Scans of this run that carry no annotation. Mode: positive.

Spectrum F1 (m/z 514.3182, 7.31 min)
161.0830 <3>  183.1031 <5>  196.1127 <7>  197.1182 <37>  198.1211 <4>
210.1255 <9>  211.1340 <100>  212.1364 <14>

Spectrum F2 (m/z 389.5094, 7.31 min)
115.1117 <4>  131.9552 <3>  133.9893 <3>  145.1064 <3>  166.0784 <4>
181.0918 <5>  182.0952 <10>  183.1027 <100>  184.0782 <3>  184.1068 <11>
197.1198 <4>  209.1178 <4>  224.8852 <4>  234.9223 <4>  247.9335 <7>
259.2020 <3>  305.2138 <5>  332.6966 <7>

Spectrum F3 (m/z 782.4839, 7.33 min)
182.0959 <11>  183.1020 <100>  184.1054 <13>

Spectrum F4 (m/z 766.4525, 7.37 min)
183.1013 <11>  197.1188 <13>  207.1024 <8>  208.1123 <12>  209.1172 <100>
210.1244 <13>  211.1315 <8>  290.1856 <6>  293.2109 <6>  307.1899 <10>
321.2054 <7>  351.2167 <5>  361.2021 <8>  362.2073 <6>  378.2086 <9>
379.2131 <73>  380.2162 <11>  393.2283 <12>  457.3260 <6>  475.3073 <5>
482.2519 <14>  492.3088 <5>  493.3177 <38>  494.3162 <16>  562.3134 <12>
563.3212 <5>  565.3509 <6>  580.3347 <14>  581.3350 <8>  594.3431 <7>
634.3414 <10>  635.3345 <5>  652.3531 <9>  653.3503 <5>  666.3638 <4>
748.4419 <5>

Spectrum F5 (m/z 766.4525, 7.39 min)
183.1016 <20>  197.1164 <14>  198.1202 <7>  207.1032 <14>  208.1130 <14>
209.1172 <100>  210.1210 <10>  211.1299 <9>  279.1995 <7>  288.1726 <6>
290.1880 <7>  305.2082 <7>  307.1909 <9>  308.1942 <8>  361.2137 <9>
362.2064 <8>  363.2213 <6>  379.2116 <73>  380.2153 <27>  393.2270 <11>
475.3036 <7>  482.2488 <8>  493.3205 <31>  494.3228 <18>  562.3185 <14>
563.3228 <9>  564.3340 <7>  568.3267 <7>  580.3195 <13>  581.3248 <12>
594.3371 <9>  634.3430 <6>  652.3506 <8>  731.4537 <7>  748.4396 <16>
766.4464 <13>

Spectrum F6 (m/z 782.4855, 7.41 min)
182.0963 <11>  183.1018 <100>  184.1054 <13>  391.2516 <3>  473.3246 <4>

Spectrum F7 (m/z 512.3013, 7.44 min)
196.1130 <3>  197.1174 <33>  198.1209 <6>  210.1269 <12>  211.1337 <100>
212.1373 <18>  239.1654 <6>  512.3019 <25>

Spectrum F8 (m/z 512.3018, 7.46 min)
104.1058 <4>  184.0722 <9>  196.1099 <5>  197.1180 <35>  198.1236 <4>
210.1268 <17>  211.1337 <100>  212.1366 <23>  239.1631 <5>  512.2997 <18>

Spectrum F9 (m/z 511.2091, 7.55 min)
105.0576 <4>  106.0809 <4>  129.0722 <4>  145.0618 <3>  155.0160 <5>
177.0140 <3>  181.0391 <3>  187.1519 <5>  198.1158 <5>  199.0921 <8>
211.1333 <6>  223.0995 <7>  230.1027 <4>  242.0584 <5>  265.0814 <3>
266.2028 <4>  295.1348 <3>  331.1386 <4>  341.3016 <7>  342.3095 <4>
342.9753 <3>  345.2866 <4>  352.2755 <4>  374.0663 <5>  378.2403 <4>
391.1544 <8>  392.1538 <4>  393.2426 <4>  438.1556 <4>  468.1639 <4>
473.9509 <4>  482.2429 <3>  493.3206 <5>  496.2288 <3>  509.2854 <4>
511.2105 <100>

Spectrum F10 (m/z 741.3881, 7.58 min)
182.1057 <18>  183.1119 <20>  184.1168 <5>  199.1084 <21>  212.1181 <7>
213.1232 <44>  214.1268 <7>  326.1506 <5>  358.1701 <4>  453.2291 <20>
454.2345 <100>  455.2375 <31>  456.2444 <6>  467.2409 <11>  468.2505 <69>
469.2534 <20>  470.2515 <4>

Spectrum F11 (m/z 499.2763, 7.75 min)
195.1012 <4>  196.1104 <5>  197.1184 <41>  198.1185 <10>  206.0099 <3>
210.1278 <22>  211.1339 <100>  212.1372 <14>  223.1676 <3>  482.2532 <17>
483.2642 <4>  484.2628 <4>

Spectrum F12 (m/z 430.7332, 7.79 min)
196.1147 <3>  197.1168 <6>  210.1279 <11>  211.1333 <100>  212.1370 <12>
234.0885 <6>  235.0969 <56>  236.1022 <6>  345.1689 <7>

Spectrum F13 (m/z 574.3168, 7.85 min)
169.1057 <4>  197.1176 <22>  210.1282 <15>  211.1330 <100>  212.1376 <15>
399.3328 <5>  468.7391 <3>  572.0339 <5>

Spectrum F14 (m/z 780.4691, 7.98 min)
183.1035 <18>  197.1186 <12>  207.1011 <11>  208.1108 <18>  209.1181 <100>
290.1875 <9>  307.1917 <46>  308.1927 <13>  321.2078 <21>  337.2671 <25>
338.2705 <11>  376.2284 <16>  381.2283 <16>  393.2295 <35>  394.2307 <12>
407.2433 <24>  408.2509 <10>  489.3218 <31>  490.3251 <12>  506.3268 <9>
507.3326 <47>  508.3388 <11>  552.3329 <10>  562.3168 <28>  580.3271 <24>
581.3334 <13>  648.3536 <11>  666.3659 <28>  667.3594 <11>  678.3604 <10>
680.3842 <9>  720.4528 <23>  761.4554 <9>  762.4581 <77>  763.4632 <25>
780.4677 <55>

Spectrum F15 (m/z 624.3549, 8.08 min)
211.1338 <19>  477.9901 <4>  540.0074 <13>  558.0173 <4>  622.0297 <100>

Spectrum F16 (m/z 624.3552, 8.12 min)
211.1340 <6>  475.9963 <3>  477.9893 <4>  540.0068 <14>  558.0184 <4>
622.0295 <100>

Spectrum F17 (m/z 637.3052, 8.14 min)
83.0462 <4>  121.9558 <3>  126.0488 <4>  133.1015 <6>  155.0909 <5>
164.0276 <3>  181.1584 <4>  195.0994 <4>  202.9882 <4>  211.1409 <8>
229.2087 <3>  239.0496 <8>  277.2315 <4>  293.2729 <4>  295.2495 <4>
306.1118 <4>  337.0226 <42>  337.1556 <3>  355.0262 <4>  378.0418 <4>
393.0860 <32>  394.0884 <9>  395.0914 <5>  403.8830 <4>  413.0538 <4>
433.3571 <4>  469.1162 <10>  470.1174 <4>  525.1824 <35>  526.1821 <10>
527.1887 <4>  581.1543 <5>  581.2420 <100>  582.2503 <26>  583.2463 <17>
637.3079 <22>

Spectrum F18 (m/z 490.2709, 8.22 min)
159.9931 <6>  163.1434 <5>  165.0877 <4>  170.9984 <8>  175.0741 <4>
179.0379 <5>  185.0253 <4>  187.1455 <5>  196.1096 <5>  197.1236 <21>
198.0985 <6>  198.1211 <7>  203.1759 <5>  210.1264 <19>  211.1321 <100>
212.1343 <36>  226.0504 <7>  232.0000 <5>  269.1140 <4>  271.2092 <5>
274.1410 <6>  308.1551 <6>  324.1566 <4>  328.1681 <6>  349.1955 <5>
353.2034 <7>  353.7029 <24>  353.7758 <5>  354.2083 <9>  354.7154 <9>
369.0098 <5>  373.6848 <4>  374.0682 <5>  399.8689 <5>  443.0926 <5>
488.3580 <4>

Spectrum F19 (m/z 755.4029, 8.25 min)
182.1064 <9>  183.1140 <21>  184.1165 <3>  212.1189 <10>  213.1241 <53>
214.1283 <8>  326.1494 <4>  467.2420 <19>  468.2501 <100>  469.2509 <28>
470.2579 <5>

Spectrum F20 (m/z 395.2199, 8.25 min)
115.9653 <12>  116.9696 <20>  116.9849 <20>  130.9997 <16>  134.9946 <15>
136.9905 <12>  139.0057 <13>  145.0161 <16>  146.9911 <14>  148.9609 <48>
149.0108 <20>  150.9536 <13>  151.0058 <11>  153.0189 <11>  155.0069 <11>
155.0372 <13>  156.9829 <11>  161.0111 <18>  163.0246 <18>  164.9888 <14>
167.0346 <21>  170.9939 <27>  173.0085 <23>  174.9898 <100>  176.9810 <20>
177.0039 <24>  181.0520 <21>  185.0074 <36>  185.0479 <18>  189.0055 <72>
191.0161 <17>  197.0571 <12>  203.0228 <30>  243.0868 <18>  351.1887 <15>
367.1913 <20>

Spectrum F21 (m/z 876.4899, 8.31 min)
210.1270 <12>  211.1335 <100>  212.1368 <11>

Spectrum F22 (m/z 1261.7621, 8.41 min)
138.0539 <5>  144.0642 <4>  186.0751 <34>  187.0796 <4>  204.0865 <56>
205.0910 <4>  366.1390 <100>  367.1425 <17>  572.5220 <5>

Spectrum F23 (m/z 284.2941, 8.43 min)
76.9407 <5>  120.0892 <5>  133.9746 <8>  139.1095 <5>  141.9930 <5>
148.9603 <22>  151.0051 <7>  166.9843 <6>  174.8597 <6>  177.1529 <6>
190.8723 <5>  192.8716 <15>  193.8741 <7>  194.8805 <8>  202.8497 <13>
204.8648 <9>  205.8641 <5>  208.8646 <5>  210.8842 <11>  212.8798 <8>
215.8856 <10>  220.8641 <6>  228.8924 <23>  233.8960 <6>  235.8965 <7>
238.8740 <8>  244.1472 <5>  246.9072 <14>  248.8998 <5>  250.8889 <5>
251.9153 <15>  253.9029 <7>  256.8905 <17>  257.8871 <5>  259.8857 <6>
284.2958 <100>

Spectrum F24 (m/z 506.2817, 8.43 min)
196.1131 <7>  197.1179 <43>  198.1180 <5>  210.1272 <22>  211.1331 <100>
212.1405 <10>  213.1413 <5>  259.2037 <3>  283.1542 <4>  287.0590 <3>
496.2656 <9>  497.2708 <8>  503.3157 <4>

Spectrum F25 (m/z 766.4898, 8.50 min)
143.0849 <4>  149.1303 <4>  166.0802 <8>  177.1321 <4>  182.0960 <4>
183.1091 <4>  196.1027 <4>  197.1183 <11>  207.1755 <5>  241.9952 <4>
261.0421 <4>  265.9659 <4>  278.2130 <4>  294.2123 <5>  305.1805 <4>
323.1135 <5>  337.2002 <10>  338.2096 <12>  460.3072 <5>  470.3397 <4>
493.1864 <4>  493.3534 <12>  507.0770 <4>  518.0267 <5>  551.3134 <4>
565.3405 <8>  566.3500 <100>  566.4224 <4>  567.3506 <36>  568.3466 <8>
602.8268 <4>  609.3431 <6>  610.3364 <33>  611.3451 <25>  612.3387 <7>
697.9203 <4>

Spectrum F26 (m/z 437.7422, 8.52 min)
210.1274 <7>  211.1338 <100>  212.1369 <15>  234.0924 <5>  235.0974 <51>
236.1001 <7>  345.1737 <4>  380.1536 <3>

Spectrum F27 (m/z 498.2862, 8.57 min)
192.1011 <12>  210.1267 <13>  211.1332 <100>  212.1351 <14>  225.1373 <3>
335.2109 <28>  336.2221 <6>  356.1889 <3>  438.2674 <19>

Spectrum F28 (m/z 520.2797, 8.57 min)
195.0965 <4>  210.1278 <11>  211.1334 <100>  211.1770 <3>  212.1386 <21>
213.1380 <4>

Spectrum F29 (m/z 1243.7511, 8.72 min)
126.0560 <4>  138.0535 <6>  168.0652 <3>  186.0761 <34>  187.0783 <5>
204.0868 <56>  205.0894 <5>  366.1400 <100>  367.1410 <12>  368.1410 <3>
536.5045 <7>

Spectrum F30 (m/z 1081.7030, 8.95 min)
114.0514 <3>  126.0525 <6>  138.0563 <8>  144.0456 <4>  144.0674 <15>
186.0771 <33>  204.0864 <100>  204.1295 <4>  205.0909 <7>  222.1018 <4>
264.2674 <14>  264.9228 <3>  265.2739 <4>  268.2587 <4>  282.2827 <7>
313.0736 <6>  327.1497 <3>  366.1319 <11>  415.9859 <4>  429.1599 <4>
447.7141 <4>  506.4963 <8>  518.4943 <13>  519.4982 <6>  528.1943 <4>
534.5249 <3>  536.5057 <27>  537.5072 <12>  607.5797 <3>  634.1823 <4>
686.3737 <4>  690.9095 <3>  698.5738 <3>  717.6185 <4>  770.4588 <4>
860.5967 <4>

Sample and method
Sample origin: Mus musculus
Mass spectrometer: impact
Sample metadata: health: healthy; method: C18 RP-UHPLC, Bruker Maxis Impact, positive ESI; extract: methanol-water (1:1); material: caecum tissue
Project: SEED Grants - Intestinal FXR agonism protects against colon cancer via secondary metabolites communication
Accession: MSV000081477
